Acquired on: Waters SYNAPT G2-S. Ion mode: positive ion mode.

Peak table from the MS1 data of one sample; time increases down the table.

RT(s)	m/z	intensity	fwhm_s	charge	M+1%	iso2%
37	164.920	3.1e4	20	-	-	-
37	322.825	7.7e3	20	-	-	-
37	130.086	4.3e3	20	-	-	-
37	100.076	3.8e3	20	-	-	-
42	138.055	1.1e6	20	-	-	-
42	114.066	2.1e5	20	-	-	-
42	141.066	1.3e5	20	-	-	-
42	162.112	2.7e4	20	-	-	-
42	118.086	8.1e3	20	-	-	-
42	129.066	5.4e3	20	-	-	-
42	137.071	4.4e3	20	-	-	-
46	212.103	3.0e4	17	-	-	-
46	144.102	1.8e4	25	1	7	-
46	203.051	9.3e3	24	-	-	-
46	110.060	8.8e3	24	-	-	-
46	124.087	8.6e3	17	-	-	-
46	156.077	6.3e3	17	-	-	-
46	314.085	5.7e3	12	-	-	-
46	187.057	4.0e3	12	-	-	-
46	110.071	3.3e3	33	-	-	-
51	153.066	2.8e4	13	-	-	-
51	236.998	1.3e4	20	-	-	-
51	267.058	8.7e3	13	-	-	-
51	136.039	5.1e3	17	-	-	-
51	257.112	4.6e3	13	-	-	-
51	126.055	3.3e3	13	-	-	-
51	217.129	3.2e3	13	-	-	-
51	152.070	2.5e3	22	-	-	-
51	230.989	2.4e3	17	-	-	-
51	164.070	2.3e3	20	-	-	-
54	167.056	9.7e4	12	-	-	-
54	142.086	1.1e4	17	-	-	-
54	110.035	1.1e4	12	-	-	-
54	340.102	7.5e3	20	1	19	-
54	137.046	6.4e3	20	-	-	-
54	124.076	5.0e3	17	-	-	-
54	290.134	3.4e3	12	-	-	-
54	112.039	2.6e3	20	-	-	-
54	160.097	2.3e3	20	-	-	-
59	215.016	8.4e4	20	1	6	2
